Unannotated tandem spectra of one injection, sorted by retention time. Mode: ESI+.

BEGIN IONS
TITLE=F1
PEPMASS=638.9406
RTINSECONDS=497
117.060 44
117.097 100
175.099 25
175.137 68
331.174 34
331.205 24
371.240 26
389.216 65
389.252 27
447.257 48
447.296 33
505.297 54
505.328 41
506.306 22
563.339 40
612.419 89
612.915 56
613.420 31
621.385 58
622.383 25
635.424 35
636.078 33
END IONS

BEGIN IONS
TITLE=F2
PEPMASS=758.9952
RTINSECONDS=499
87.050 3
99.086 3
103.044 3
115.079 3
117.097 6
157.128 2
158.079 4
175.136 8
186.129 3
215.148 2
233.180 3
313.202 3
333.149 3
389.252 5
391.198 3
447.296 4
449.237 4
565.318 3
623.360 3
681.404 4
739.441 5
758.994 100
END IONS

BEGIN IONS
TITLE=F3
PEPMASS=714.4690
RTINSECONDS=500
87.052 1
99.085 1
103.045 2
115.081 2
117.097 6
157.110 1
157.128 2
175.137 4
186.128 2
233.178 3
361.185 2
371.243 1
389.254 3
419.233 2
447.298 3
477.269 3
535.310 2
593.353 2
651.396 2
709.433 2
710.439 2
714.466 100
END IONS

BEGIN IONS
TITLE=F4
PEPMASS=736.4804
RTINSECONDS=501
87.050 1
99.086 2
103.043 2
115.081 2
117.096 7
157.109 3
175.138 5
186.129 2
215.150 2
233.178 3
331.215 1
389.255 3
405.212 3
447.295 3
463.257 2
505.337 2
521.295 2
579.337 3
637.377 2
695.419 2
696.417 2
736.480 100
END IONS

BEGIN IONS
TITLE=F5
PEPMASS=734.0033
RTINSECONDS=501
99.087 23
103.045 26
115.080 20
117.096 100
157.108 29
157.126 23
175.138 74
186.129 35
233.178 68
306.282 21
313.204 21
331.214 24
389.252 39
405.216 20
447.293 35
463.253 33
505.339 18
563.383 19
579.335 37
637.376 24
695.426 39
730.495 48
END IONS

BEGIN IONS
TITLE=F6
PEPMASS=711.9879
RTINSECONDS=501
87.050 22
99.086 23
103.044 34
115.081 23
117.096 100
157.108 26
157.125 22
175.137 62
186.129 25
205.112 31
233.180 46
313.198 15
361.180 18
389.253 24
419.228 22
447.294 30
477.271 18
505.342 21
593.353 30
651.394 31
685.969 21
709.436 35
END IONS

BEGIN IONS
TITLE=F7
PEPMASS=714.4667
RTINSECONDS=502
99.086 2
103.045 3
115.080 1
117.096 6
157.109 2
157.126 2
175.136 4
186.129 2
233.176 3
313.196 1
331.213 2
361.185 2
389.252 3
419.227 2
447.297 2
477.270 1
505.339 1
535.310 3
593.352 3
651.395 3
709.435 3
714.466 100
END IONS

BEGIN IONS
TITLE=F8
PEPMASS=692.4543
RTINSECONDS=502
103.044 3
115.082 1
117.096 5
157.109 2
157.128 2
161.083 1
175.138 5
186.127 2
233.177 2
313.200 2
331.214 2
375.201 3
389.253 2
433.243 3
447.293 2
491.285 2
505.339 1
549.325 2
607.367 2
663.950 1
665.404 2
692.452 100
END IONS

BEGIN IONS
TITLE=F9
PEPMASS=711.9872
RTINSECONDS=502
99.086 37
103.045 36
115.080 29
117.095 100
157.109 27
175.138 90
186.128 51
233.179 42
291.222 30
313.201 36
361.187 36
389.256 40
419.229 49
447.293 40
477.268 29
505.334 25
593.355 44
651.392 39
708.480 34
709.122 25
709.430 48
710.433 26
END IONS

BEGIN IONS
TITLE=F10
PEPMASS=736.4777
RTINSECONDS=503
87.050 2
117.096 6
131.075 2
133.091 3
157.109 2
157.126 3
175.136 6
186.129 4
233.179 3
313.202 3
331.209 2
347.171 3
389.257 4
447.294 6
463.256 3
505.333 3
521.292 2
563.374 2
579.341 4
637.380 3
695.422 3
736.479 100
END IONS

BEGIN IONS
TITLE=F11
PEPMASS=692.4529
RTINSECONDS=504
99.085 1
103.044 2
117.096 5
157.108 2
157.127 2
175.136 4
186.129 2
233.177 2
313.198 2
331.214 2
375.201 3
389.255 3
433.241 3
447.294 3
491.284 4
505.332 1
549.323 2
607.363 2
608.373 2
663.450 2
665.411 3
692.452 100
END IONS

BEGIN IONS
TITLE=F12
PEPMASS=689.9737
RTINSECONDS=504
87.050 17
99.085 23
103.045 32
108.089 18
115.081 26
117.097 100
157.110 21
157.127 35
161.086 22
175.137 68
186.128 29
233.179 34
313.199 31
375.202 38
389.251 31
433.246 43
447.297 19
491.281 42
549.324 36
607.365 31
663.952 21
665.403 22
END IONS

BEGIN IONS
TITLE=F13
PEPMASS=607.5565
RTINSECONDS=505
95.091 6
109.107 10
121.106 6
123.121 7
135.121 12
137.137 7
149.137 12
163.152 9
179.184 9
189.168 12
191.183 7
203.184 11
205.198 11
215.183 6
217.199 8
229.197 7
243.215 10
257.230 14
259.245 7
285.261 11
369.354 100
370.357 36
END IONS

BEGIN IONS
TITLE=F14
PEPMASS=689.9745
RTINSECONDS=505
103.044 27
115.081 21
117.096 100
133.091 19
157.109 31
157.125 28
175.137 66
233.178 57
313.202 21
331.215 21
375.200 34
389.255 29
433.243 25
447.294 36
491.288 36
549.324 29
607.366 32
663.461 22
663.958 23
665.404 39
686.472 43
686.967 29
END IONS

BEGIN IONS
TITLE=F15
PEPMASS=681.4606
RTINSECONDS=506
99.085 22
103.044 36
108.091 21
115.080 18
117.096 73
133.093 14
157.128 31
175.136 34
233.177 24
331.211 17
375.196 19
433.244 29
491.284 33
549.323 26
607.366 26
621.076 15
665.404 22
677.933 14
678.438 54
678.938 23
679.443 98
679.774 100
END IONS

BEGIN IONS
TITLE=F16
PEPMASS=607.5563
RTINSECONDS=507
95.091 8
109.106 13
121.105 8
135.121 12
137.137 10
149.137 15
163.152 10
175.152 11
177.168 8
179.184 10
189.168 15
203.182 12
205.199 11
215.184 8
217.198 11
229.197 7
243.213 12
257.230 13
259.244 9
285.259 16
369.353 100
370.356 35
END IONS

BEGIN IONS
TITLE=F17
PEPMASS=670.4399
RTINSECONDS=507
99.086 1
117.059 2
117.096 6
157.109 3
157.124 2
175.136 4
186.128 2
233.176 2
313.203 2
331.206 1
389.213 2
389.250 3
447.260 2
447.292 3
505.297 3
505.334 2
563.341 3
621.381 2
641.433 3
641.938 3
642.446 1
670.438 100
END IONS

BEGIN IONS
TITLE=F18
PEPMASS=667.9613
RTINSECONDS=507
99.087 24
108.091 28
117.059 28
117.095 100
157.127 32
175.136 76
233.180 33
313.206 25
331.174 23
331.209 39
389.218 42
389.252 36
447.261 33
447.289 32
505.303 32
563.340 52
621.381 22
641.432 47
641.940 39
664.766 45
665.096 56
665.440 41
END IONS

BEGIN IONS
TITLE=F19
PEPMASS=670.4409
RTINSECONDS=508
117.060 3
117.096 5
157.108 2
157.127 1
175.102 1
175.137 3
233.178 2
313.201 2
331.178 1
371.241 1
389.218 3
389.253 3
447.258 3
447.291 3
448.298 1
505.304 3
563.339 3
621.383 3
641.439 3
641.938 2
642.444 1
670.440 100
END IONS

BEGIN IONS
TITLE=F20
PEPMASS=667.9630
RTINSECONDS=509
117.059 45
117.096 61
175.101 27
175.137 68
186.127 24
233.179 25
313.201 23
371.247 20
389.217 37
389.251 45
447.263 35
447.295 39
505.299 50
563.340 28
621.384 26
641.438 37
641.946 31
664.450 34
664.768 89
665.100 100
665.434 69
665.766 34
END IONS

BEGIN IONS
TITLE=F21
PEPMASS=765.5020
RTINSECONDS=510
99.086 3
103.045 2
115.081 2
117.097 7
157.110 3
157.126 3
175.138 6
186.129 6
215.147 2
233.179 4
313.203 3
389.252 3
405.215 2
447.294 3
463.254 3
505.335 2
521.294 2
579.336 3
637.379 3
695.423 4
753.467 3
765.500 100
END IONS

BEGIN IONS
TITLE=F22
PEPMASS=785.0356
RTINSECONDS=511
87.050 21
99.086 24
103.044 28
115.082 21
117.097 100
157.112 24
157.123 27
175.138 86
186.127 28
233.179 37
291.220 26
333.157 21
389.250 29
391.194 22
447.295 36
505.339 21
623.362 32
681.402 37
781.027 38
781.524 76
782.024 26
782.535 20
END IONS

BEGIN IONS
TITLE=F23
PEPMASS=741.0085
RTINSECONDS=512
99.086 33
103.044 17
115.080 23
117.096 100
157.126 27
175.137 65
186.129 26
205.111 20
233.178 36
313.201 18
361.185 18
389.251 27
419.226 22
447.296 30
477.267 27
505.339 21
535.309 25
563.373 19
593.350 23
651.391 29
709.437 27
737.494 17
END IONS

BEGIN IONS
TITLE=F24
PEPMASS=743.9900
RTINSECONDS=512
103.045 3
117.096 10
157.110 3
157.126 3
175.138 7
186.129 4
233.178 4
313.200 2
331.215 3
361.184 3
371.240 2
389.256 5
419.227 4
447.296 5
477.268 3
505.335 3
535.309 3
563.375 3
593.354 4
651.391 3
709.436 3
743.989 100
END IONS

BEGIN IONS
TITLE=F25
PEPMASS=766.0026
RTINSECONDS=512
87.050 3
99.086 3
103.044 2
117.096 10
157.109 2
157.127 3
175.138 7
186.129 5
233.180 3
255.160 2
313.201 2
389.254 5
405.214 2
447.294 3
463.254 3
505.331 3
521.291 3
579.333 3
637.378 3
695.423 5
753.464 5
766.002 100
END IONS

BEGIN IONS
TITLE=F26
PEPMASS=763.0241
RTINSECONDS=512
99.086 28
103.044 42
117.095 81
157.126 25
175.138 100
186.129 33
215.154 22
233.179 46
347.171 19
389.253 36
405.212 19
447.296 29
463.258 21
505.339 22
521.301 19
563.381 22
579.340 23
637.377 25
695.420 32
753.464 40
759.511 36
760.012 18
END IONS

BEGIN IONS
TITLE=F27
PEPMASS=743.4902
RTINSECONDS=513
87.050 2
103.045 2
115.081 2
117.096 7
157.108 3
157.127 3
175.138 6
186.129 3
233.178 4
313.201 2
331.213 2
361.185 2
389.252 4
419.227 2
447.296 4
477.268 3
505.342 3
535.314 3
593.350 3
651.392 3
709.438 4
743.488 100
END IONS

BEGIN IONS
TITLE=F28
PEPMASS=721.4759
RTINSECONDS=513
99.086 2
103.044 3
117.096 7
157.110 3
157.125 2
161.086 2
175.137 4
186.129 3
233.179 4
313.204 2
317.161 2
375.204 2
389.252 3
433.244 3
447.293 3
491.286 3
505.335 2
549.329 2
550.328 2
607.367 3
665.414 3
721.475 100
END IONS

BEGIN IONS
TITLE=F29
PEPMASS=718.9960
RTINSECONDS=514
87.050 20
99.088 25
103.045 50
115.081 28
117.096 100
157.126 59
161.086 21
175.138 92
186.129 37
233.179 41
313.202 20
331.211 27
375.203 25
389.254 38
433.247 27
447.295 41
491.284 32
505.334 26
549.330 27
607.375 29
665.407 36
666.416 20
END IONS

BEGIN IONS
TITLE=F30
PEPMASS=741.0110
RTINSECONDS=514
87.051 29
99.085 25
103.044 38
117.095 100
157.109 45
157.127 48
175.139 96
186.128 34
205.110 24
233.178 55
361.184 29
389.255 34
419.229 26
447.296 46
477.270 33
505.337 43
535.311 31
563.378 29
593.351 42
651.397 46
709.439 48
737.500 52
END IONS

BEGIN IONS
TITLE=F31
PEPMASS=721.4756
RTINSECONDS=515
103.044 2
117.096 8
157.109 2
157.123 2
175.137 5
179.102 2
186.129 3
233.178 3
313.202 2
331.211 2
375.204 3
389.254 3
433.244 3
447.295 3
491.287 3
505.340 2
549.326 4
607.365 4
608.371 2
665.409 3
692.477 2
721.474 100
END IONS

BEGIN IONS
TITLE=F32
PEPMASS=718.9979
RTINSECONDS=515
99.086 30
103.043 30
115.080 28
117.097 100
157.110 28
157.125 32
161.086 21
175.138 84
186.129 22
233.179 56
313.202 24
331.213 26
375.203 24
389.255 34
433.240 47
447.293 29
491.285 29
505.337 33
549.327 28
563.375 26
607.366 33
665.411 32
END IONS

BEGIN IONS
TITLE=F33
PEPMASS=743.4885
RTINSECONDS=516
99.087 3
103.044 3
115.080 4
117.096 10
157.108 4
157.126 4
175.136 6
186.130 3
233.179 3
313.201 2
371.240 2
389.253 5
419.231 3
447.294 5
477.270 2
505.343 4
535.310 4
563.376 3
593.355 4
651.394 3
709.445 3
743.488 100
END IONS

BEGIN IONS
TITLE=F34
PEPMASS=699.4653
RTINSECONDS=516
87.049 3
99.085 4
115.080 2
117.060 5
117.096 9
133.091 4
157.127 4
175.138 6
233.175 3
313.204 2
389.215 3
389.252 4
447.260 2
447.293 3
505.299 2
563.345 2
621.383 4
670.454 2
670.953 2
679.430 3
697.424 3
699.460 100
END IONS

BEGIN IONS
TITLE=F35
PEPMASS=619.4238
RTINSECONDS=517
87.050 45
99.086 36
115.080 37
117.095 100
133.091 52
144.080 22
157.127 26
175.135 52
177.118 37
233.177 26
313.206 24
331.207 22
371.239 29
389.253 70
447.294 50
481.265 26
505.333 26
539.300 36
563.373 35
571.365 23
597.347 48
617.388 22
END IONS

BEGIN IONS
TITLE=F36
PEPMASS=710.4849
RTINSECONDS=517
87.050 29
89.066 20
99.086 29
103.044 40
115.081 42
117.096 75
133.090 40
157.128 25
175.137 100
233.178 42
433.241 31
491.293 38
493.296 19
505.337 24
549.326 56
607.370 49
654.424 21
665.414 32
666.417 20
707.478 80
707.961 36
708.448 26
END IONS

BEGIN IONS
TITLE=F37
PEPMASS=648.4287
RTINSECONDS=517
115.081 5
117.095 9
133.091 3
175.137 4
313.201 5
327.182 3
389.256 7
403.233 5
447.292 5
461.277 5
505.335 4
519.320 3
563.379 4
612.413 30
612.916 23
613.416 7
635.398 3
645.086 7
645.421 5
645.468 8
646.476 5
648.427 100
END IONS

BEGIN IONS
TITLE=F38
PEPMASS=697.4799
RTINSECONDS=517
87.050 25
99.086 19
115.081 23
117.060 31
117.095 100
133.090 24
144.081 19
157.126 32
175.136 55
233.177 32
389.219 26
389.250 44
393.210 19
447.261 37
505.303 33
505.334 21
563.365 23
621.387 19
670.458 39
670.963 32
679.423 28
680.427 20
END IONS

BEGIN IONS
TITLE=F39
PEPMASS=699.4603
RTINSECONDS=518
99.085 2
115.080 2
117.059 2
117.096 5
157.111 2
157.122 2
175.137 4
186.127 2
233.182 2
313.203 2
331.178 1
371.244 2
389.220 3
389.248 3
447.260 3
505.318 2
563.340 2
621.384 3
670.454 2
670.957 2
679.424 2
699.460 100
END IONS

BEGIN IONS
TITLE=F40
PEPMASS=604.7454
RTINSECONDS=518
117.096 71
133.091 52
157.128 24
166.094 25
175.138 81
177.117 23
233.178 25
291.238 22
313.202 30
331.210 57
369.352 49
371.238 43
389.253 80
437.236 40
447.294 100
491.301 33
495.286 31
505.336 65
506.344 24
549.354 25
553.324 33
563.378 39
END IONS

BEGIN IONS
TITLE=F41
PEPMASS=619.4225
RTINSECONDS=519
89.065 26
103.045 19
117.097 100
133.091 27
175.139 26
177.116 22
233.179 18
255.162 19
331.212 26
389.251 70
390.251 19
426.253 22
429.282 20
447.289 41
481.261 39
505.335 44
506.331 18
539.306 35
540.305 20
542.338 18
597.347 52
617.394 20
END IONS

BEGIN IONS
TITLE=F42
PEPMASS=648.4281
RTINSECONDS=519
87.051 5
115.081 5
117.095 12
175.137 12
186.130 4
371.247 5
389.253 10
403.237 5
447.294 9
563.368 6
612.417 39
612.919 23
613.417 9
621.412 5
644.747 13
645.079 41
645.413 24
645.468 8
645.747 15
646.087 5
646.476 5
648.426 100
END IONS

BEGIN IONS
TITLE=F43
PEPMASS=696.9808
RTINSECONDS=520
99.086 38
115.080 22
117.059 41
117.096 100
157.107 26
157.127 39
175.137 76
186.111 22
186.127 23
233.179 34
313.198 22
389.218 37
389.253 50
447.258 65
447.289 45
505.297 39
563.339 49
621.383 41
670.457 37
670.960 27
679.422 30
693.467 35
END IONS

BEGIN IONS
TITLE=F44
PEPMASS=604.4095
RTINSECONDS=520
89.065 26
117.096 100
133.089 54
157.108 20
157.127 38
175.136 42
313.203 37
331.205 25
346.198 23
371.241 20
389.253 65
437.242 24
447.293 63
448.294 23
491.307 23
495.282 35
505.332 29
549.345 27
553.319 41
563.375 20
601.047 30
601.381 50
END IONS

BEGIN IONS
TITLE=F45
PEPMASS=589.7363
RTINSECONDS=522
117.096 82
133.089 56
157.126 37
175.138 76
177.116 41
233.178 48
313.202 77
331.210 70
382.224 38
389.255 99
390.253 48
393.210 35
447.296 100
448.300 40
451.250 63
469.290 37
505.339 79
509.296 37
563.374 91
567.319 49
585.381 57
587.552 69
END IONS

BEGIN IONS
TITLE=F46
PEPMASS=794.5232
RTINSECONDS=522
99.086 3
103.045 2
115.080 2
117.096 8
157.109 3
157.126 3
175.138 7
186.128 3
233.178 3
313.199 2
347.169 2
389.251 4
405.214 2
447.297 4
505.334 2
521.292 2
563.383 2
579.334 3
637.375 3
695.418 4
753.464 4
794.520 100
END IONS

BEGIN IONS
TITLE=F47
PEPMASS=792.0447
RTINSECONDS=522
99.085 33
103.044 25
115.080 29
117.096 94
157.106 34
157.127 33
175.137 100
186.127 44
233.177 37
331.211 25
389.254 38
405.214 27
447.293 34
463.251 25
505.338 30
521.295 31
579.336 27
621.418 23
637.376 35
695.420 37
753.462 43
788.541 31
END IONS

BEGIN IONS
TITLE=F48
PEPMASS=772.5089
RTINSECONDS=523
99.086 2
103.045 3
117.096 8
157.109 3
157.126 3
175.137 5
186.129 5
233.179 4
313.204 2
331.214 2
389.254 4
419.225 3
447.293 4
477.269 3
505.340 3
535.309 3
563.379 2
593.350 3
651.397 4
709.435 4
767.477 4
772.509 100
END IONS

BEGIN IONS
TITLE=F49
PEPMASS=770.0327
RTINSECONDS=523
99.086 29
103.045 30
117.096 100
157.108 51
157.126 39
175.137 92
186.130 28
233.178 70
313.202 29
331.213 31
361.188 33
389.254 63
419.229 40
447.297 49
477.270 40
505.338 31
535.312 35
563.378 35
593.354 38
651.399 34
709.435 47
767.477 43
END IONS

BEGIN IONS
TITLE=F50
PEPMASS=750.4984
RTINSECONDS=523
99.086 3
103.045 3
117.097 6
157.109 4
157.127 2
175.137 6
186.128 4
233.179 3
331.209 3
389.255 5
433.241 3
447.294 4
491.288 2
505.334 2
549.330 3
607.370 3
665.411 3
723.456 4
747.486 6
747.822 7
748.153 5
750.496 100
END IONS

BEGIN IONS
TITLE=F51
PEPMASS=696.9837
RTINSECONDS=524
117.097 20
157.128 14
175.139 19
177.116 9
186.128 12
233.178 17
389.255 13
403.231 10
447.257 13
447.294 11
461.270 9
505.332 11
621.388 10
639.425 10
670.462 11
679.441 9
692.979 13
693.472 100
693.787 14
693.978 42
694.115 14
694.451 10
END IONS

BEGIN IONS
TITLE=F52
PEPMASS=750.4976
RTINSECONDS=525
99.086 2
103.045 2
115.080 2
117.096 6
157.111 3
175.138 5
186.129 2
233.179 3
375.203 2
389.254 3
433.243 3
447.296 4
505.338 3
549.326 2
607.369 3
665.412 3
723.453 3
747.487 7
747.822 8
748.154 4
748.493 3
750.496 100
END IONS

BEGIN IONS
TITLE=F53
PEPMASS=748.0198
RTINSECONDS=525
99.085 31
103.045 46
117.096 100
157.109 39
157.126 30
175.138 81
186.128 40
233.179 57
375.202 41
389.252 40
433.244 40
447.296 47
491.287 44
505.338 31
549.327 39
607.371 49
665.407 57
723.447 47
744.850 83
745.182 79
745.515 56
745.855 33
END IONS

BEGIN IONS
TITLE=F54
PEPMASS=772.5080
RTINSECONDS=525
99.086 3
103.045 3
115.080 3
117.095 6
157.109 2
157.126 2
175.137 4
186.129 3
233.179 3
313.202 2
361.184 3
389.252 4
419.227 3
447.296 4
477.271 4
505.341 2
535.311 3
593.358 2
651.397 4
709.433 4
767.476 3
772.509 100
END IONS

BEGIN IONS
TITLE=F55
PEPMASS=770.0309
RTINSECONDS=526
99.086 52
103.044 34
115.081 28
117.097 100
157.125 40
175.138 80
186.128 43
205.111 30
215.151 28
233.180 34
389.255 56
419.227 37
447.296 30
477.267 31
535.318 26
651.394 31
709.437 44
766.023 29
766.518 68
767.025 37
767.481 38
768.488 33
END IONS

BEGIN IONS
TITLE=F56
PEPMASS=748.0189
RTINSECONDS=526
87.050 27
99.087 53
103.045 48
115.081 23
117.096 92
157.127 45
175.136 95
186.129 23
233.177 36
389.255 39
433.242 43
447.296 50
491.286 38
549.331 24
563.376 23
607.371 46
665.414 38
723.453 35
744.847 81
745.183 100
745.519 75
745.850 32
END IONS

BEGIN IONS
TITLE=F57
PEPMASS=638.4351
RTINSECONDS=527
99.088 53
115.081 40
117.096 100
133.091 99
157.109 29
157.127 34
166.093 30
175.137 68
177.117 44
233.178 26
313.200 33
368.211 27
371.241 28
389.255 79
447.297 84
455.276 32
481.264 50
505.335 62
539.309 44
563.382 53
597.347 37
621.423 36
END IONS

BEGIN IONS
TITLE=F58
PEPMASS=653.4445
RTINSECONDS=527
87.049 33
89.066 34
99.087 52
115.081 41
117.096 96
133.090 48
157.129 58
166.097 36
175.136 89
177.118 42
233.180 42
389.249 76
447.295 100
448.285 32
505.335 79
563.379 60
564.354 38
583.327 35
621.414 52
641.371 50
650.090 31
650.429 34
END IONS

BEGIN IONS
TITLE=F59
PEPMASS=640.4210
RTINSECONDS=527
115.082 5
117.097 11
133.090 5
175.139 9
233.181 5
313.201 4
331.214 6
371.248 4
389.252 9
390.255 4
429.285 4
447.294 16
455.274 4
505.336 6
506.343 4
513.320 7
549.365 4
563.375 9
571.356 6
597.350 4
621.423 6
640.422 100
END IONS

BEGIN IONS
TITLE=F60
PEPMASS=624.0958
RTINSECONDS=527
89.065 16
99.086 16
115.080 21
117.097 62
133.090 36
157.127 18
175.138 47
177.116 20
233.177 17
313.202 26
371.242 15
389.253 42
393.217 18
437.236 16
447.294 38
469.285 12
491.309 13
505.336 33
563.375 28
611.363 23
621.421 31
622.028 100
END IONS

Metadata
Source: Mus musculus
Instrument: impact
Infection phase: post
Method: LC-MS C18 positive ESI, maXis Impact
Latitude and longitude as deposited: 32.84 N, 117.26 W
Material: feces
Treatment: uninfected control
Time: day 90 post-infection
Health: healthy
Extract: 50% methanol
MassIVE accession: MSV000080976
